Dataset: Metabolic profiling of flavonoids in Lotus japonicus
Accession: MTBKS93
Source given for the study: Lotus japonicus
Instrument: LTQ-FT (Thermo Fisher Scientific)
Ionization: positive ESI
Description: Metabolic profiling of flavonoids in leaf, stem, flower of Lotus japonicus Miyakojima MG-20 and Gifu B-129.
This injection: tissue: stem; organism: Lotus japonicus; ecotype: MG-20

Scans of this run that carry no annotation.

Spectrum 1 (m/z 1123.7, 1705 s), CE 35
peak_mz	Relative
863.5	22
994.6	68
995.6	42
1037.6	40
1038.7	33
1065.6	999
1066.6	668
1067.7	184
1095.6	33
1096.7	20
1105.7	222
1106.7	123
1107.8	47

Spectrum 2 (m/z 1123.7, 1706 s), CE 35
peak_mz	Relative
863.4	25
994.6	83
995.6	54
1037.6	35
1038.6	29
1065.6	999
1066.7	599
1067.7	170
1095.6	40
1096.7	31
1105.6	198
1106.7	139
1107.7	60

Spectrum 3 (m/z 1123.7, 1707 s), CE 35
peak_mz	Relative
863.7	30
898.5	21
994.6	62
995.6	52
1037.7	38
1038.7	23
1065.6	999
1066.6	617
1067.7	190
1095.7	23
1105.6	239
1106.6	126
1107.7	45

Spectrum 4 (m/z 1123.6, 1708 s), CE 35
peak_mz	Relative
863.7	21
994.6	79
995.6	44
1037.6	30
1038.6	29
1065.6	999
1066.7	651
1067.7	188
1095.7	30
1096.7	29
1105.7	222
1106.7	154
1107.8	57

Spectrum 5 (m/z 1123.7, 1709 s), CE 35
peak_mz	Relative
863.2	23
994.6	71
995.6	27
1037.6	45
1061.7	27
1065.6	999
1066.6	606
1067.7	179
1095.6	27
1096.6	21
1105.7	269
1106.6	145
1107.6	66

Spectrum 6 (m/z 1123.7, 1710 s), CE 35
peak_mz	Relative
863.4	26
994.6	86
995.7	51
1037.6	41
1038.7	21
1065.6	999
1066.6	587
1067.6	157
1095.6	40
1105.6	234
1106.6	143
1107.7	52

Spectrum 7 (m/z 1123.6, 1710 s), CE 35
peak_mz	Relative
863.4	27
994.7	77
995.6	28
1037.6	30
1038.8	28
1065.7	999
1066.6	578
1067.6	204
1095.7	30
1105.7	221
1106.7	186
1107.7	52

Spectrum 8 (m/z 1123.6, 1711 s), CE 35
peak_mz	Relative
863.5	25
994.5	79
995.5	40
1037.6	34
1038.5	23
1065.6	999
1066.6	668
1067.7	203
1095.6	26
1105.6	262
1106.6	161
1107.7	59

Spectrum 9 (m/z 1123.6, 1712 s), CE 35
peak_mz	Relative
994.6	74
995.6	37
1037.7	38
1038.6	23
1065.6	999
1066.6	651
1067.7	192
1095.6	41
1096.7	21
1105.7	239
1106.7	168
1107.7	52

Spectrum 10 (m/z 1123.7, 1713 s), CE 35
peak_mz	Relative
863.5	25
994.5	65
995.6	48
1037.6	35
1038.7	30
1065.6	999
1066.6	563
1067.7	215
1095.6	42
1105.6	240
1106.7	151
1107.6	44

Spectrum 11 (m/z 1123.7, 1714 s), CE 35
peak_mz	Relative
994.6	70
995.6	38
1037.6	33
1038.6	22
1065.7	999
1066.6	541
1067.6	205
1095.7	23
1105.6	212
1106.6	177
1107.7	52

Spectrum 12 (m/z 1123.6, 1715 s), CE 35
peak_mz	Relative
863.5	22
994.6	76
995.6	40
1037.6	31
1065.6	999
1066.6	614
1067.7	178
1095.6	28
1096.7	26
1105.7	234
1106.7	132
1107.8	52

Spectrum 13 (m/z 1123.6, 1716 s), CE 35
peak_mz	Relative
863.5	21
864.6	22
994.6	87
995.6	50
1037.6	36
1038.6	24
1065.7	999
1066.7	635
1067.7	170
1095.6	34
1096.7	32
1105.7	243
1106.7	154
1107.7	47

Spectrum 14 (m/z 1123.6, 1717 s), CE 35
peak_mz	Relative
863.5	22
994.5	63
995.6	39
1037.7	28
1065.6	999
1066.6	568
1067.6	184
1095.6	44
1105.7	230
1106.7	135
1107.7	54

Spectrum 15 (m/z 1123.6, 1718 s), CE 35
peak_mz	Relative
864.6	27
994.6	84
995.6	38
1037.6	33
1038.6	24
1065.6	999
1066.6	555
1067.8	143
1095.6	34
1105.6	199
1106.6	116
1107.7	48

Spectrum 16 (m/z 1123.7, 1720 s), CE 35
peak_mz	Relative
994.6	92
995.7	37
1037.7	35
1038.7	21
1065.7	999
1066.7	716
1067.7	173
1095.6	30
1096.7	26
1105.6	263
1106.7	132
1107.8	56

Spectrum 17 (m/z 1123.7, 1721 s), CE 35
peak_mz	Relative
863.5	27
994.6	78
995.7	55
1037.6	35
1038.5	30
1065.6	999
1066.6	619
1067.6	215
1095.7	30
1105.6	212
1106.7	168
1107.8	44

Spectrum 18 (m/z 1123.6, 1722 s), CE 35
peak_mz	Relative
863.6	22
994.5	55
995.6	51
1037.7	31
1038.6	24
1065.6	999
1066.6	578
1067.7	199
1095.6	47
1105.6	222
1106.6	166
1107.7	54

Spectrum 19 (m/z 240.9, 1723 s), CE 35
peak_mz	Relative
195.0	500
205.1	123
223.0	999

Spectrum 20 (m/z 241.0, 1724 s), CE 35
peak_mz	Relative
195.0	489
205.1	128
223.0	999

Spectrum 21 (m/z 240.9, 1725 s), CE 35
peak_mz	Relative
195.1	477
205.1	136
223.0	999

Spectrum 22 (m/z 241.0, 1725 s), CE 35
peak_mz	Relative
194.9	475
205.1	123
223.0	999

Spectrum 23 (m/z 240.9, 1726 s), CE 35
peak_mz	Relative
195.0	472
205.1	114
223.0	999

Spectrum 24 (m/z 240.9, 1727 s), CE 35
peak_mz	Relative
194.9	449
205.1	131
222.9	999

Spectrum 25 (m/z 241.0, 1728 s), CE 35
peak_mz	Relative
195.0	499
205.1	110
223.0	999

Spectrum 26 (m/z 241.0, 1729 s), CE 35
peak_mz	Relative
195.0	498
205.1	131
223.0	999

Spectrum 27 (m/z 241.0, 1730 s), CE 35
peak_mz	Relative
194.9	469
205.0	119
223.0	999

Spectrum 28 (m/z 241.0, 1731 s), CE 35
peak_mz	Relative
195.0	511
205.1	130
223.0	999

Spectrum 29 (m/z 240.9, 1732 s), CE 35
peak_mz	Relative
195.0	507
205.1	118
223.0	999

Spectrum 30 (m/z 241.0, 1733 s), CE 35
peak_mz	Relative
195.0	450
205.2	106
223.0	999

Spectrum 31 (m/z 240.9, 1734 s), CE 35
peak_mz	Relative
194.9	499
205.1	140
223.0	999

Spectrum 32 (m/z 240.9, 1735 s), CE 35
peak_mz	Relative
195.0	475
205.1	122
223.0	999

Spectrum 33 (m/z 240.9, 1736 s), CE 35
peak_mz	Relative
195.0	453
205.1	113
222.9	999

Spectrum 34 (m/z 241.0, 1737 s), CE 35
peak_mz	Relative
195.0	454
205.1	123
223.0	999

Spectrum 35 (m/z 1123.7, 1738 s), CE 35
peak_mz	Relative
863.5	24
898.6	23
994.6	81
995.6	44
1037.6	45
1038.6	26
1065.6	999
1066.6	651
1067.6	194
1095.6	35
1096.7	24
1105.7	223
1106.6	159
1107.6	44

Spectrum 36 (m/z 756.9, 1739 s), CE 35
peak_mz	Relative
287.1	768
433.0	999
594.3	28
595.0	284

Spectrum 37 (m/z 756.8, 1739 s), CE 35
peak_mz	Relative
287.1	777
433.0	999
594.9	302

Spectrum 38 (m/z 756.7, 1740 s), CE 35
peak_mz	Relative
287.1	789
433.0	999
594.9	272

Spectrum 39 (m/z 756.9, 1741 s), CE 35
peak_mz	Relative
287.1	747
433.1	999
449.1	21
594.4	37
595.0	272

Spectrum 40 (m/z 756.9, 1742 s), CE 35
peak_mz	Relative
287.2	807
433.0	999
595.0	345

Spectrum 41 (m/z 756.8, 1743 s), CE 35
peak_mz	Relative
287.1	742
433.0	999
449.0	24
594.9	341

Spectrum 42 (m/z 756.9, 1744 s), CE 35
peak_mz	Relative
287.1	758
433.0	999
594.9	287

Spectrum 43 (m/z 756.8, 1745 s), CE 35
peak_mz	Relative
287.1	779
433.0	999
594.8	284

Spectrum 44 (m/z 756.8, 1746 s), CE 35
peak_mz	Relative
287.1	744
433.0	999
449.2	28
594.9	267

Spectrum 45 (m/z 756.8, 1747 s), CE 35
peak_mz	Relative
287.1	782
433.0	999
594.9	299

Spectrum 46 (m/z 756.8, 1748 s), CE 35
peak_mz	Relative
287.1	811
433.0	999
449.2	24
595.0	286

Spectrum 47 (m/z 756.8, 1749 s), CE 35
peak_mz	Relative
287.1	740
433.0	999
595.0	334

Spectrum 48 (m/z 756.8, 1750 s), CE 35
peak_mz	Relative
287.1	799
433.0	999
449.1	23
594.9	314

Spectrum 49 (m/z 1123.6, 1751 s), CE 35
peak_mz	Relative
863.5	34
898.4	20
994.5	77
995.6	33
1037.6	55
1038.7	33
1065.6	999
1066.6	725
1067.7	206
1095.6	34
1096.7	25
1105.6	249
1106.7	153
1107.7	44

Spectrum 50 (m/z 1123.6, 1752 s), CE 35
peak_mz	Relative
863.4	25
898.6	21
994.6	85
995.6	36
1037.6	32
1038.7	32
1065.6	999
1066.7	601
1067.8	181
1095.7	30
1105.6	227
1106.6	154
1107.6	56

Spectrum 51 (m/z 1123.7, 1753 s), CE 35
peak_mz	Relative
994.6	85
995.6	51
1037.7	42
1038.7	32
1065.6	999
1066.6	656
1067.7	205
1095.6	34
1105.7	262
1106.7	147
1107.7	68

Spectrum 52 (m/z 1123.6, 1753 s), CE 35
peak_mz	Relative
863.6	23
898.6	22
994.6	61
995.6	48
1037.6	40
1038.5	35
1065.7	999
1066.6	580
1067.7	171
1095.6	34
1096.6	22
1105.7	210
1106.7	159
1107.7	49

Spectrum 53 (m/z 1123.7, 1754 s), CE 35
peak_mz	Relative
898.5	21
994.6	75
995.6	51
1037.7	35
1038.7	25
1061.7	22
1065.6	999
1066.7	623
1067.8	187
1095.7	29
1096.7	23
1105.7	221
1106.7	148
1107.7	55

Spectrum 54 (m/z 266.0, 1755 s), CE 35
peak_mz	Relative
249.0	999

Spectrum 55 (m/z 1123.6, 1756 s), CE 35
peak_mz	Relative
863.5	23
994.6	69
995.6	39
1037.6	30
1038.6	27
1065.7	999
1066.6	613
1067.6	183
1095.6	27
1105.7	210
1106.7	150
1107.7	40

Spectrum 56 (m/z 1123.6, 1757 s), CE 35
peak_mz	Relative
863.4	25
898.5	21
994.5	89
995.6	41
1037.7	35
1065.6	999
1066.6	528
1067.6	197
1095.6	37
1096.6	24
1105.6	250
1106.6	152
1107.8	53

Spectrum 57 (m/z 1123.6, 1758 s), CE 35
peak_mz	Relative
863.6	29
994.5	62
995.6	55
1037.7	41
1038.8	28
1065.6	999
1066.6	639
1067.7	190
1095.6	41
1105.6	268
1106.7	171
1107.7	57

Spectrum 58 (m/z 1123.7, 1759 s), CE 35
peak_mz	Relative
994.6	76
995.6	38
1037.5	35
1038.7	23
1065.6	999
1066.6	655
1067.7	164
1095.6	34
1096.6	25
1105.6	225
1106.7	176
1107.6	55

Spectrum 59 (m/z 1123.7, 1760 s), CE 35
peak_mz	Relative
863.4	24
994.6	62
995.6	37
1037.6	27
1038.6	21
1065.6	999
1066.6	579
1067.6	175
1095.7	24
1096.7	25
1105.7	221
1106.6	150
1107.6	55

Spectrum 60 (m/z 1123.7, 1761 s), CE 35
peak_mz	Relative
863.4	25
994.6	68
995.5	56
1037.6	29
1038.6	34
1065.6	999
1066.6	575
1067.6	197
1095.5	38
1096.6	22
1105.6	233
1106.6	142
1107.7	43

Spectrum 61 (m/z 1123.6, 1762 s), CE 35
peak_mz	Relative
863.5	29
864.6	20
994.6	87
995.6	43
1037.7	34
1038.7	27
1065.6	999
1066.6	628
1067.7	181
1095.7	36
1105.7	250
1106.7	140
1107.8	53

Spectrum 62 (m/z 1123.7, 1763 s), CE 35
peak_mz	Relative
863.6	25
994.6	82
995.5	43
1037.7	44
1038.7	21
1065.6	999
1066.6	620
1067.6	213
1095.5	34
1096.7	29
1105.7	231
1106.7	151
1107.8	65

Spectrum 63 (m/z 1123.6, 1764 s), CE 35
peak_mz	Relative
863.6	33
994.6	64
995.7	27
1037.6	36
1038.7	23
1062.6	21
1065.6	999
1066.7	577
1067.8	166
1095.6	33
1105.7	218
1106.7	147
1107.7	63

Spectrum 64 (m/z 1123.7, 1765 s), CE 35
peak_mz	Relative
863.4	28
994.6	76
995.6	38
1037.6	30
1038.6	27
1065.6	999
1066.6	581
1067.6	196
1095.7	31
1096.7	20
1105.6	234
1106.7	143
1107.7	46

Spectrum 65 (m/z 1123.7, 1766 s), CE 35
peak_mz	Relative
863.4	30
864.5	23
948.6	22
994.6	81
995.6	42
1037.7	43
1038.6	26
1061.7	25
1065.6	999
1066.6	617
1067.7	191
1095.6	45
1096.8	26
1105.6	206
1106.6	156
1107.7	54

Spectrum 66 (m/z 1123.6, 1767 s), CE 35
peak_mz	Relative
863.5	30
949.7	22
994.6	58
995.6	71
1037.6	36
1038.6	25
1065.6	999
1066.6	610
1067.6	236
1095.5	24
1105.6	259
1106.6	155
1107.7	49

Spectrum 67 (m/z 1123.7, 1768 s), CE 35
peak_mz	Relative
898.5	22
994.5	81
995.5	40
1037.5	29
1038.5	28
1065.6	999
1066.6	667
1067.7	188
1095.6	39
1096.5	21
1105.6	248
1106.6	134
1107.7	48

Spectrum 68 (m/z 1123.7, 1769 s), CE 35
peak_mz	Relative
863.4	33
948.6	24
994.5	78
995.6	43
1037.7	46
1038.7	23
1065.6	999
1066.7	701
1067.8	171
1095.6	32
1096.7	27
1105.7	266
1106.7	149
1107.8	53

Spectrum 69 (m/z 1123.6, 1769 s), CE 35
peak_mz	Relative
863.5	25
898.6	21
994.6	61
995.5	51
1037.6	35
1038.6	26
1065.6	999
1066.6	613
1067.7	205
1095.6	35
1096.6	26
1105.7	237
1106.6	158
1107.7	40

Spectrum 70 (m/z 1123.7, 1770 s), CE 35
peak_mz	Relative
994.6	64
995.6	45
1037.6	32
1065.6	999
1066.6	613
1067.7	188
1095.5	42
1096.6	29
1105.6	217
1106.6	152
1107.6	38

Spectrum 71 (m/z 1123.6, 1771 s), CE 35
peak_mz	Relative
863.5	24
864.6	21
898.5	20
994.5	66
995.6	39
1037.8	43
1038.7	24
1061.7	21
1065.6	999
1066.6	625
1067.7	187
1095.7	44
1096.8	25
1105.6	259
1106.6	165
1107.6	40

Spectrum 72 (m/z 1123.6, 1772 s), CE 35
peak_mz	Relative
864.5	21
994.6	62
995.6	33
1037.5	26
1038.5	25
1065.6	999
1066.6	583
1067.7	177
1095.7	34
1105.7	223
1106.6	151
1107.6	51

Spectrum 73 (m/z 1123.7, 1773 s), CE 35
peak_mz	Relative
863.4	29
864.4	29
994.6	84
995.6	42
1037.5	31
1038.7	26
1065.6	999
1066.6	578
1067.6	195
1095.8	22
1096.8	28
1105.6	239
1106.6	155
1107.8	66

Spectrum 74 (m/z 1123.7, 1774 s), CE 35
peak_mz	Relative
863.4	24
864.5	22
994.6	68
995.6	43
1037.6	32
1038.7	26
1065.6	999
1066.7	644
1067.7	192
1095.7	38
1096.7	21
1105.7	225
1106.7	134
1107.8	52
